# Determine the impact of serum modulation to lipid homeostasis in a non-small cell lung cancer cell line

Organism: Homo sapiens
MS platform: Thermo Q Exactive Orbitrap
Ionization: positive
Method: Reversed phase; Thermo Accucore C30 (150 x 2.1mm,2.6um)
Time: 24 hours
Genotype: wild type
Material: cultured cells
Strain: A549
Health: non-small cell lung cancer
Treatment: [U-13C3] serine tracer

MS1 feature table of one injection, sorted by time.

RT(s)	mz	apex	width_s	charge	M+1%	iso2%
1724	1037.887	9.1e4	6	-	-	-
1726	1011.870	1.1e5	9	-	-	-
1727	551.521	9.4e4	407	-	-	-
1729	995.897	4.4e5	8	1	67	25
1729	729.651	1.3e5	9	1	75	-
1729	993.951	2.6e5	9	-	-	-
1730	369.351	7.1e5	9	1	29	-
1732	406.138	1.8e5	887	-	-	-
1732	329.211	1.4e5	575	-	-	-
1733	1228.298	1.1e5	195	-	-	-
1735	969.880	1.3e5	9	-	-	-
1736	967.935	1.1e5	8	-	-	-
1737	970.884	9.6e4	9	-	-	-
1740	1068.987	1.8e5	10	1	71	-
1743	380.241	2.0e5	483	-	-	-
1744	355.368	1.3e5	501	-	-	-
1747	283.169	1.2e5	467	-	-	-
1747	289.058	1.1e5	488	-	-	-
1748	665.460	1.2e5	353	-	-	-
1748	1030.972	1.3e5	23	1	79	-
1749	268.263	9.3e4	437	-	-	-
1751	698.680	2.3e5	8	1	57	-
1751	547.531	1.1e5	390	-	-	-
1752	379.238	7.1e5	835	-	-	-
1752	1071.003	1.2e5	18	1	83	-
1752	631.193	9.5e4	89	-	-	-
1753	1004.957	3.2e5	10	1	78	31
1759	583.565	9.8e4	386	-	-	-
1760	738.712	1.2e5	7	-	-	-
1760	390.110	9.5e4	478	-	-	-
1760	844.224	2.0e5	486	-	-	-
1760	516.292	9.6e4	49	-	-	-
1761	357.146	1.3e5	414	-	-	-
1764	1356.322	1.1e5	49	-	-	-
1764	978.941	1.5e5	10	1	60	-
1766	299.200	2.2e5	428	-	-	-
1767	339.345	7.0e5	623	-	-	-
1767	399.250	1.5e5	728	-	-	-
1769	1044.988	3.4e5	24	-	-	-
1771	1045.991	2.7e5	23	-	-	-
1771	518.496	2.0e5	409	-	-	-
1773	310.143	1.8e5	411	-	-	-
1774	778.743	8.4e5	8	1	58	16
1775	299.164	1.0e5	546	-	-	-
1775	783.698	9.8e4	8	-	-	-
1775	1046.994	9.7e4	23	-	-	-
1776	453.238	9.2e4	146	-	-	-
1779	1023.928	1.3e5	8	-	-	-
1779	546.528	2.9e5	496	-	-	-
1780	652.187	1.7e5	448	-	-	-
1783	355.069	6.4e5	962	-	-	-
1789	757.682	2.7e5	9	-	-	-
1790	315.195	2.1e5	557	-	-	-
1790	992.957	5.5e5	9	1	68	-
1790	758.686	1.6e5	9	-	-	-
1792	994.963	1.3e5	10	-	-	-
1793	342.107	1.9e5	575	-	-	-
1793	602.589	1.7e5	388	-	-	-
1796	313.179	1.2e5	559	-	-	-
1797	780.211	2.0e5	409	-	-	-
1801	279.159	3.2e5	911	-	-	-
1801	322.176	1.2e5	6	-	-	-
1801	574.558	2.2e5	398	-	-	-
1805	1356.323	9.5e4	52	-	-	-
1807	1032.990	9.3e4	5	-	-	-
1808	389.111	4.0e5	897	-	-	-
1810	223.096	2.0e5	722	-	-	-
1816	285.184	2.4e5	570	-	-	-
1816	1073.018	1.4e5	15	1	82	-
1816	525.470	9.5e4	347	-	-	-
1817	338.180	2.2e5	898	-	-	-
1818	726.711	1.5e5	9	1	59	-
1818	1036.261	1.5e5	505	1	33	-
1818	397.237	1.2e5	609	-	-	-
1819	311.164	1.1e5	561	-	-	-
1820	369.351	1.4e5	15	-	-	-
1821	766.743	2.1e5	9	1	65	-
1821	343.105	1.4e5	724	-	-	-
1823	716.199	2.0e5	412	-	-	-
1823	250.086	2.8e5	774	-	-	-
1836	1047.004	1.8e5	11	1	82	-
1836	1250.301	1.2e5	447	-	-	-
1839	324.237	9.8e4	472	-	-	-
1840	236.113	6.9e5	920	1	10	-
1841	595.585	1.0e5	360	-	-	-
1841	303.195	1.0e5	479	-	-	-
1844	1164.286	1.2e5	278	-	-	-
1847	287.200	1.4e5	678	-	-	-
1847	1122.275	9.5e4	394	-	-	-
1848	232.075	3.1e5	549	-	-	-
1850	908.235	1.6e5	105	-	-	-
1850	1378.325	1.1e5	223	-	-	-
1850	225.060	1.1e5	391	-	-	-
1854	235.119	1.8e5	538	-	-	-
1854	786.717	1.4e5	10	-	-	-
1855	269.189	1.5e5	600	-	-	-
1855	369.351	5.0e5	10	1	28	-
1856	271.205	1.6e5	422	-	-	-
1857	209.081	1.7e5	805	-	-	-
1857	1314.313	1.4e5	116	-	-	-
